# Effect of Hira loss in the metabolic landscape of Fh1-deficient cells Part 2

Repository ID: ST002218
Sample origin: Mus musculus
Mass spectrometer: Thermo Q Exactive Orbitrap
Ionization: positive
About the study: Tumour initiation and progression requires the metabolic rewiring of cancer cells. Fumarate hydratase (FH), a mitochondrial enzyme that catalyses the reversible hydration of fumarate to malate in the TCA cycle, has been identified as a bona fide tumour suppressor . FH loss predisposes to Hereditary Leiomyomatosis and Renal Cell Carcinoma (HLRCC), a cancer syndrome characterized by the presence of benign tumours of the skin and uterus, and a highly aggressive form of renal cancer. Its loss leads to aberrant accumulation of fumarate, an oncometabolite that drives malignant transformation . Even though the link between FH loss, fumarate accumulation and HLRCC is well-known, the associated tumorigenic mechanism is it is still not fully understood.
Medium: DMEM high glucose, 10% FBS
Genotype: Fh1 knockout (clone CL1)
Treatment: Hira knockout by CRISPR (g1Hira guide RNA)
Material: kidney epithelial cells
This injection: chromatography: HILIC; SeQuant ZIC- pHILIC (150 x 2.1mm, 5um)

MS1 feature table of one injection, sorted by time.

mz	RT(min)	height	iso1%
204.043	4.29	1.8e5	-
106.086	4.31	3.3e5	-
87.093	4.31	2.3e5	-
192.065	4.31	2.1e5	-
447.160	4.31	1.7e5	-
111.067	4.33	2.3e5	-
216.066	4.33	2.3e5	-
144.065	4.33	2.0e5	-
205.121	4.33	1.5e5	-
438.378	4.33	1.5e5	-
209.092	4.35	1.1e6	8
136.076	4.35	9.4e5	-
217.118	4.35	6.6e5	13
321.202	4.35	4.7e5	-
191.103	4.35	3.5e5	-
332.005	4.35	2.3e5	-
111.055	4.35	2.2e5	-
373.164	4.35	1.8e5	-
205.120	4.35	1.7e5	-
148.060	4.38	1.2e6	-
477.309	4.38	1.4e5	-
145.049	4.40	8.5e5	-
116.071	4.40	8.5e5	-
171.076	4.40	7.4e5	-
514.312	4.40	6.6e5	-
84.044	4.40	4.7e5	-
172.060	4.40	3.4e5	-
206.040	4.40	1.5e5	-
217.102	4.40	1.5e5	-
191.111	4.40	1.4e5	-
482.405	4.40	1.4e5	-
118.065	4.40	1.3e5	-
81.045	4.42	3.6e5	-
318.300	4.42	1.5e5	-
170.081	4.42	1.4e5	-
256.165	4.42	1.3e5	-
118.072	4.44	5.3e5	-
118.099	4.44	4.9e5	-
254.994	4.44	1.4e5	-
127.073	4.46	1.2e6	-
536.165	4.46	2.4e5	-
132.128	4.46	1.6e5	-
371.237	4.48	4.7e5	-
118.095	4.48	2.5e5	-
300.201	4.48	1.7e5	-
118.082	4.50	9.4e5	-
216.098	4.50	9.0e5	-
534.327	4.50	3.9e5	-
140.068	4.50	1.9e5	-
371.218	4.50	1.6e5	-
130.086	4.52	1.0e6	-
118.092	4.52	5.3e5	-
458.102	4.52	4.6e5	-
522.379	4.52	2.1e5	-
202.119	4.52	1.8e5	-
79.021	4.54	1.4e6	-
132.086	4.54	1.2e6	-
132.116	4.54	8.7e5	-
141.066	4.54	4.0e5	-
86.088	4.54	2.3e5	-
74.060	4.54	2.1e5	-
120.065	4.54	1.8e5	-
237.169	4.54	1.5e5	-
132.144	4.56	9.3e5	-
119.083	4.56	6.2e5	-
460.099	4.56	4.7e5	-
146.980	4.56	2.8e5	-
280.139	4.56	2.5e5	-
132.133	4.56	1.7e5	-
132.142	4.58	8.6e5	-
86.099	4.58	4.3e5	-
112.051	4.58	3.5e5	-
444.270	4.58	2.8e5	-
115.075	4.58	2.7e5	-
82.065	4.58	2.0e5	-
192.024	4.58	1.7e5	-
114.091	4.61	1.2e6	-
118.090	4.61	9.2e5	-
118.082	4.61	8.8e5	-
257.147	4.61	6.5e5	-
288.192	4.61	4.8e5	-
80.049	4.61	4.3e5	-
132.059	4.63	6.9e5	-
118.093	4.63	3.9e5	-
132.122	4.63	3.6e5	-
478.264	4.63	3.2e5	-
515.315	4.63	3.1e5	-
320.181	4.63	2.9e5	-
86.074	4.63	2.1e5	-
176.066	4.63	1.9e5	-
117.091	4.63	1.7e5	-
132.090	4.65	5.9e5	-
176.139	4.65	4.2e5	-
132.081	4.65	4.0e5	-
132.113	4.65	4.0e5	-
535.330	4.65	2.0e5	-
118.103	4.65	1.8e5	-
193.095	4.67	1.1e6	8
211.069	4.67	8.2e5	10
343.189	4.67	7.7e5	-
132.087	4.67	6.9e5	-
730.537	4.67	1.7e5	-
118.083	4.69	7.7e5	-
227.064	4.69	4.5e5	-
269.088	4.69	4.2e5	-
408.209	4.69	2.3e5	-
137.046	4.71	1.0e6	-
81.045	4.71	3.7e5	-
190.090	4.71	2.0e5	-
86.075	4.71	1.4e5	-
291.070	4.73	8.0e5	-
164.092	4.73	3.9e5	-
209.069	4.73	2.7e5	-
436.254	4.73	1.6e5	-
82.053	4.75	3.0e5	-
424.186	4.75	2.2e5	-
235.154	4.75	1.8e5	-
239.148	4.75	1.4e5	-
425.178	4.75	1.4e5	-
150.052	4.77	1.1e6	-
502.157	4.77	1.8e5	-
176.037	4.77	1.8e5	-
154.086	4.77	1.7e5	-
421.200	4.77	1.6e5	-
102.037	4.79	6.5e5	-
166.053	4.79	6.0e5	-
760.582	4.79	1.9e5	-
268.104	4.79	1.6e5	-
248.149	4.81	4.3e5	-
307.044	4.81	2.3e5	-
133.015	4.81	1.9e5	-
143.081	4.81	1.6e5	-
88.076	4.84	5.1e5	-
212.104	4.84	4.7e5	-
133.026	4.84	4.3e5	-
288.149	4.84	2.7e5	-
133.046	4.84	1.8e5	-
180.159	4.84	1.4e5	-
134.031	4.86	6.0e5	-
105.037	4.86	2.9e5	-
275.103	4.86	2.5e5	-
136.112	4.86	1.9e5	-
403.112	4.86	1.8e5	-
221.113	4.86	1.7e5	-
550.708	4.86	1.6e5	-
410.184	4.86	1.6e5	-
610.183	4.86	1.5e5	-
151.058	4.88	1.4e6	-
388.190	4.88	9.2e5	20
191.085	4.88	5.3e5	-
87.026	4.88	3.2e5	-
101.060	4.88	2.5e5	-
422.184	4.88	2.3e5	-
362.149	4.88	2.2e5	-
445.665	4.88	1.9e5	-
172.040	4.88	1.6e5	-
290.086	4.88	1.5e5	-
308.091	4.88	1.5e5	-
212.179	4.88	1.4e5	-
338.138	4.88	1.4e5	-
480.053	4.88	1.4e5	-
245.059	4.88	1.3e5	-
423.183	4.90	1.3e6	-
146.027	4.90	7.4e5	-
339.621	4.90	7.4e5	25
151.055	4.90	7.3e5	-
235.080	4.90	6.5e5	-
382.200	4.90	5.2e5	-
656.252	4.90	3.7e5	-
476.059	4.90	3.6e5	-
227.114	4.90	3.4e5	-
447.160	4.90	2.8e5	-
105.000	4.90	2.5e5	-
405.109	4.90	2.5e5	-
505.221	4.90	2.1e5	-
394.352	4.90	1.5e5	-
391.189	4.90	1.4e5	-
115.021	4.90	1.3e5	-
150.040	4.92	9.7e5	-
150.071	4.92	3.6e5	-
194.022	4.92	3.4e5	-
120.048	4.92	2.8e5	-
105.052	4.92	1.3e5	-
150.063	4.94	1.3e6	-
361.146	4.94	1.3e6	-
151.064	4.94	5.0e5	-
194.048	4.94	4.0e5	-
133.036	4.94	3.8e5	-
496.221	4.94	1.9e5	-
208.162	4.94	1.8e5	-
472.208	4.94	1.3e5	-
363.142	4.94	1.3e5	-
150.077	4.96	6.6e5	-
532.268	4.96	4.9e5	-
150.007	4.96	4.6e5	-
150.043	4.96	3.0e5	-
133.016	4.96	2.8e5	-
212.063	4.96	2.7e5	-
133.048	4.96	2.2e5	-
133.040	4.96	2.2e5	-
404.236	4.96	2.2e5	-
149.117	4.96	2.0e5	-
438.379	4.96	1.9e5	-
188.035	4.96	1.9e5	-
132.990	4.96	1.7e5	-
118.032	4.96	1.6e5	-
136.043	4.96	1.3e5	-
150.069	4.98	6.7e5	-
106.049	4.98	5.7e5	-
446.168	4.98	5.0e5	-
133.026	4.98	4.4e5	-
478.056	4.98	3.1e5	-
552.283	4.98	2.6e5	23
212.112	4.98	2.0e5	-
212.075	4.98	1.6e5	-
215.094	5.00	3.1e5	-
150.027	5.02	1.4e5	-
533.272	5.02	1.3e5	-
150.080	5.04	3.4e5	-
461.138	5.04	2.9e5	-
394.189	5.04	2.6e5	-
146.980	5.04	2.6e5	-
462.226	5.04	1.7e5	-
88.076	5.07	5.3e5	-
212.105	5.07	5.3e5	-
261.121	5.07	2.8e5	-
186.112	5.07	1.4e5	-
205.082	5.11	2.6e5	-
212.012	5.11	1.3e5	-
212.128	5.13	2.4e5	-
389.257	5.13	1.3e5	-
118.065	5.15	6.4e5	-
119.016	5.15	2.9e5	-
216.066	5.15	2.6e5	-
138.055	5.15	2.3e5	-
177.069	5.17	1.0e6	-
136.112	5.17	1.7e5	-
177.054	5.17	1.5e5	-
123.055	5.19	7.8e5	-
431.169	5.19	2.9e5	-
438.166	5.19	2.4e5	-
205.064	5.19	2.1e5	-
587.307	5.19	1.9e5	-
144.065	5.19	1.8e5	-
188.041	5.19	1.7e5	-
160.076	5.19	1.5e5	-
221.092	5.21	7.4e5	-
130.065	5.21	5.1e5	-
170.060	5.21	3.7e5	-
219.076	5.21	3.3e5	-
175.086	5.21	3.2e5	-
157.076	5.21	2.5e5	-
218.092	5.21	2.2e5	-
375.202	5.21	1.8e5	-
158.084	5.21	1.7e5	-
212.124	5.21	1.6e5	-
118.065	5.23	8.3e5	11
144.081	5.23	8.2e5	16
206.095	5.23	4.5e5	-
170.117	5.23	2.3e5	-
222.097	5.23	2.3e5	-
531.098	5.23	1.5e5	-
227.079	5.25	1.1e6	13
98.984	5.25	6.3e5	-
443.229	5.25	3.9e5	-
132.081	5.27	8.4e5	12
249.061	5.27	4.6e5	-
199.105	5.27	3.9e5	-
224.113	5.27	3.4e5	-
188.078	5.27	3.2e5	-
246.124	5.27	3.2e5	23
205.084	5.27	2.1e5	-
344.034	5.27	1.8e5	-
205.113	5.27	1.7e5	-
221.138	5.27	1.6e5	-
185.129	5.27	1.3e5	-
445.666	5.27	1.3e5	-
205.105	5.30	3.5e5	-
243.053	5.30	2.8e5	-
143.073	5.30	2.1e5	-
398.174	5.30	2.0e5	-
147.063	5.30	1.6e5	-
188.060	5.30	1.5e5	-
426.187	5.30	1.4e5	-
205.125	5.30	1.4e5	-
401.195	5.30	1.3e5	-
205.179	5.30	1.3e5	-
251.054	5.30	1.3e5	-
139.073	5.32	1.9e5	-
189.067	5.32	1.6e5	-
252.048	5.32	1.5e5	-
141.113	5.34	4.7e5	-
460.149	5.34	2.3e5	-
212.112	5.34	1.7e5	-
223.108	5.36	7.4e5	-
204.087	5.36	4.0e5	-
134.081	5.36	1.4e5	-
157.061	5.38	2.8e5	-
257.124	5.38	2.4e5	-
486.281	5.38	1.3e5	-
228.098	5.40	3.8e5	-
342.202	5.40	1.9e5	-
428.156	5.40	1.5e5	-
212.180	5.40	1.3e5	-
332.185	5.42	2.8e5	-
139.050	5.42	2.6e5	-
405.200	5.44	1.4e5	-
212.068	5.44	1.3e5	-
204.134	5.46	5.4e5	-
427.154	5.46	1.9e5	-
315.158	5.51	4.9e5	-
158.081	5.51	1.5e5	-
157.170	5.53	2.4e5	-
212.077	5.53	1.6e5	-
244.094	5.55	6.2e5	12
111.066	5.55	2.9e5	-
477.162	5.55	2.7e5	21
455.180	5.55	2.0e5	-
266.075	5.57	2.3e5	-
112.051	5.61	6.4e5	-
88.076	5.61	6.3e5	-
195.088	5.61	4.6e5	-
258.108	5.61	2.9e5	-
99.055	5.61	1.6e5	-
126.066	5.61	1.5e5	-
158.117	5.63	1.4e5	-
212.109	5.67	2.1e5	-
127.087	5.67	1.8e5	-
212.084	5.70	5.6e5	-
105.074	5.70	2.6e5	-
239.149	5.70	1.5e5	-
246.133	5.70	1.4e5	-
144.982	5.72	5.0e5	-
196.080	5.72	2.8e5	-
168.069	5.72	1.3e5	-
359.184	5.72	1.3e5	-
464.249	5.74	3.0e5	27
212.009	5.74	1.4e5	-
182.048	5.76	4.3e5	-
204.123	5.78	5.8e5	-
88.076	5.78	5.2e5	-
138.066	5.78	1.8e5	-
112.087	5.78	1.5e5	-
212.179	5.78	1.3e5	-
128.071	5.78	1.3e5	-
500.296	5.80	6.6e5	-
444.087	5.80	4.5e5	-
446.084	5.80	4.2e5	-
422.238	5.80	2.0e5	-
186.076	5.80	1.8e5	-
430.255	5.82	2.8e5	-
505.221	5.82	2.2e5	-
267.058	5.82	1.3e5	-
79.021	5.84	1.2e6	-
101.071	5.84	1.6e5	-
455.167	5.86	1.6e5	-
384.179	5.86	1.5e5	-
322.187	5.86	1.5e5	-
294.181	5.86	1.5e5	-
166.107	5.89	1.2e6	7
244.079	5.89	6.5e5	-
329.174	5.89	3.0e5	-
422.184	5.89	2.3e5	-
261.144	5.89	2.0e5	-
410.184	5.89	1.6e5	-
264.124	5.89	1.3e5	-
107.070	5.89	1.3e5	-
79.021	5.91	1.2e6	-
118.121	5.91	3.2e5	-
520.311	5.91	3.1e5	-
80.049	5.91	2.1e5	-
177.087	5.91	1.7e5	-
377.195	5.91	1.5e5	-
126.131	5.93	2.2e5	-
162.050	5.93	2.1e5	-
160.116	5.93	1.5e5	-
209.069	5.93	1.4e5	-
126.140	5.95	2.1e5	-
144.102	5.95	1.7e5	-
405.190	5.95	1.3e5	-
130.086	5.97	1.4e6	-
188.054	5.97	5.7e5	-
119.083	5.97	5.2e5	-
357.221	5.97	4.1e5	-
218.113	5.97	1.6e5	-
399.142	5.97	1.5e5	-
421.200	5.97	1.5e5	-
246.095	5.97	1.3e5	-
501.300	5.99	1.9e5	-
257.074	6.01	5.6e5	-
118.080	6.01	3.5e5	-
203.139	6.01	2.6e5	-
147.076	6.01	1.9e5	-
215.023	6.01	1.4e5	-
118.073	6.03	4.2e5	-
468.162	6.03	2.3e5	-
84.064	6.03	1.6e5	-
352.171	6.03	1.4e5	-
319.054	6.03	1.3e5	-
118.091	6.05	7.9e5	14
